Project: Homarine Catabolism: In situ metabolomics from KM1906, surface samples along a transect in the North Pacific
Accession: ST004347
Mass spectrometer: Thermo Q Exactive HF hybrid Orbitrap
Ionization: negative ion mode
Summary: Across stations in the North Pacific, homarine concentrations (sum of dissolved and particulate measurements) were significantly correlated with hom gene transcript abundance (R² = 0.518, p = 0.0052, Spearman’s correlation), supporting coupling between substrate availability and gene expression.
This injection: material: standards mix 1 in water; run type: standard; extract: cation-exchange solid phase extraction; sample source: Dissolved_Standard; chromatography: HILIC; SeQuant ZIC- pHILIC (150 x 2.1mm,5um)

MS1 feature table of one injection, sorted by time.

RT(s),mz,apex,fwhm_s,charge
1073,410.788,9.2e4,8,-
1073,358.850,8.8e4,16,-
1073,290.843,7.4e4,9,-
1074,420.843,2.5e5,10,-
1074,250.871,1.3e5,10,-
1074,249.877,1.0e5,6,-
1074,252.915,9.8e4,11,-
1075,544.737,2.0e5,13,-
1075,257.865,1.5e5,12,-
1075,342.866,1.5e5,10,-
1075,456.822,1.1e5,18,-
1075,424.787,1.1e5,12,-
1075,85.028,9.3e4,50,-
1075,273.884,8.1e4,17,-
1075,174.937,7.9e4,6,-
1075,135.035,7.7e4,211,-
1075,380.833,6.9e4,11,-
1075,102.055,4.8e4,11,-
1076,268.857,2.2e5,11,-
1076,566.719,1.8e5,13,-
1076,129.055,1.1e5,19,-
1076,227.010,8.6e4,16,-
1077,129.091,1.2e5,86,-
1077,184.985,1.2e5,18,-
1077,283.630,6.9e4,28,-
1078,358.839,1.3e5,15,-
1078,316.832,1.0e5,11,-
1078,125.035,1.0e5,9,-
1078,270.926,9.9e4,12,-
1078,97.040,9.2e4,16,-
1078,403.794,8.2e4,9,-
1078,108.019,8.0e4,6,-
1078,294.994,5.5e4,6,-
1079,137.940,2.2e5,15,-
1079,137.035,5.1e4,7,-
1080,378.844,2.9e5,19,-
1080,200.986,1.1e5,18,-
1080,61.036,9.1e4,12,-
1080,262.878,6.4e4,11,-
1080,298.830,5.2e4,6,-
1081,388.821,1.5e5,22,-
1081,192.911,8.4e4,11,-
1081,96.984,7.9e4,43,-
1081,121.040,5.0e4,9,-
1082,400.826,1.3e5,22,1
1082,96.008,7.4e4,10,-
1083,87.008,5.8e4,19,-
1083,143.071,3.9e4,7,-
1084,276.932,5.3e4,7,-
1085,165.040,4.8e4,13,-
1086,140.965,6.9e4,7,-
1086,114.933,6.7e4,34,-
1086,89.023,6.2e4,27,-
1087,220.936,3.4e4,7,-
1088,244.906,6.2e4,6,-
1088,235.122,5.3e4,5,-
1088,246.930,5.2e4,7,-
1089,212.235,2.1e5,5,-
1089,146.097,7.4e4,44,-
1089,112.985,5.9e4,9,-
1090,61.115,1.9e5,22,-
1092,206.950,4.6e4,8,-
1092,123.958,4.0e4,9,-
1095,300.904,8.0e4,10,-
1095,233.924,7.1e4,32,-
1095,334.897,7.0e4,29,-
1095,124.027,4.6e4,7,-
1096,122.967,2.8e5,43,-
1096,155.946,1.1e5,53,-
1097,131.035,2.9e5,6,-
1097,105.045,2.7e5,6,-
1097,130.040,2.6e5,6,-
1097,134.035,2.6e5,18,-
1097,66.009,2.3e5,8,-
1097,124.051,2.2e5,7,-
1097,171.067,2.2e5,11,-
1097,95.024,2.2e5,12,-
1097,157.051,2.0e5,10,-
1097,93.008,1.7e5,12,-
1097,97.040,1.7e5,12,-
1097,162.067,1.7e5,4,-
1097,121.040,1.6e5,10,-
1097,187.062,1.2e5,13,-
1097,90.009,1.2e5,7,-
1097,161.046,1.1e5,11,-
1097,111.019,1.0e5,22,-
1097,256.237,9.7e4,78,-
1097,116.024,9.3e4,11,-
1097,166.062,8.6e4,11,-
1097,160.051,8.5e4,6,-
1097,292.892,8.0e4,46,-
1097,283.630,7.0e4,29,-
1097,119.024,7.0e4,15,-
1097,227.010,6.9e4,19,-
1097,94.029,6.9e4,6,-
1097,96.056,5.6e4,11,-
1097,61.036,6.6e4,10,-
1098,149.046,1.1e5,41,-
1098,173.046,6.4e4,10,-
1098,112.985,5.7e4,12,-
1099,63.961,5.5e4,17,-
1099,123.981,4.2e4,7,-
1100,82.029,2.8e5,5,-
1100,81.045,2.0e5,17,-
1100,110.035,2.0e5,11,-
1100,111.055,1.8e5,11,-
1100,65.997,1.6e5,12,-
1100,138.066,1.2e5,22,-
1100,137.035,1.1e5,14,-
1101,103.998,5.2e4,7,-
1102,362.823,1.1e5,13,-
1102,102.055,5.9e4,10,-
1102,174.962,4.5e4,10,-
1103,340.841,2.1e5,11,-
1103,91.980,4.4e4,10,-
1104,174.954,1.9e5,144,-
1104,199.170,1.1e5,90,-
1104,96.008,8.4e4,36,-
1105,174.947,4.6e4,9,-
1106,61.970,6.9e4,8,-
1106,93.017,5.5e4,12,-
1107,212.235,2.3e5,6,-
1107,212.016,1.0e5,6,-
1107,94.029,5.4e4,8,-
1108,61.998,2.3e5,6,-
1108,89.023,7.1e4,20,-
1109,212.240,1.6e5,8,-
1109,301.051,1.0e5,25,-
1109,85.028,8.0e4,5,-
1109,96.056,6.1e4,6,-
1109,113.035,5.8e4,6,-
1110,195.086,2.7e5,28,-
1110,313.932,9.1e4,49,-
1110,254.920,7.0e4,19,-
1111,61.001,2.5e5,12,-
1111,178.059,1.1e5,24,-
1111,160.051,7.7e4,12,-
1111,133.040,5.2e4,10,-
1111,204.088,4.3e4,7,-
1112,131.082,2.5e5,25,-
1112,118.040,1.6e5,5,-
1112,187.062,1.0e5,9,-
1112,116.024,8.2e4,8,-
1112,172.970,6.9e4,11,-
1112,146.072,6.5e4,8,-
1112,140.046,5.4e4,11,-
1112,215.083,5.3e4,10,-
1112,112.998,4.6e4,8,-
1112,166.062,4.2e4,13,-
1113,144.056,6.5e4,15,-
1113,146.024,5.3e4,20,-
1113,108.056,4.6e4,7,-
1114,235.079,1.4e5,28,-
1114,358.881,7.4e4,37,-
1115,204.913,9.8e4,65,-
1115,146.097,7.3e4,6,-
1115,174.962,5.9e4,5,-
1118,300.904,7.3e4,6,-
1119,276.932,7.5e4,6,-
1119,174.107,7.2e4,28,-
1119,61.036,7.0e4,18,-
1119,184.938,5.5e4,10,-
1119,398.873,4.3e4,12,-
1120,211.912,2.5e5,7,-
1120,498.830,5.7e4,5,-
1120,145.097,5.7e4,25,-
1120,63.961,5.7e4,27,-
1120,150.001,4.6e4,6,-
1121,146.072,8.3e4,10,-
1121,127.050,6.4e4,14,-
1121,102.055,4.2e4,6,-
1122,61.027,5.9e4,14,-
1122,216.922,5.2e4,21,-
1123,93.034,2.3e5,38,-
1124,320.896,9.0e4,55,-
1124,100.039,7.5e4,16,-
1124,78.966,6.0e4,9,-
1125,125.035,1.6e5,5,-
1125,99.019,9.2e4,52,-
1125,198.079,8.6e4,38,-
1125,140.046,7.4e4,6,-
1125,268.925,6.5e4,6,-
1126,114.019,6.2e4,45,-
1126,215.082,6.0e4,12,-
1127,300.905,5.8e4,4,-
1127,96.987,3.9e4,9,-
1127,84.019,3.9e4,8,-
1128,123.055,1.7e5,35,-
1128,212.132,1.5e5,39,-
1128,108.019,1.4e5,4,-
1128,116.024,6.9e4,7,-
1128,146.097,6.8e4,8,-
1128,113.035,6.6e4,11,-
1128,283.630,6.6e4,10,-
1128,254.920,4.7e4,5,-
1130,189.078,1.3e5,63,-
1130,77.968,5.2e4,6,-
1131,95.975,4.3e4,15,-
1132,165.019,5.8e4,17,-
1133,152.046,8.1e4,45,-
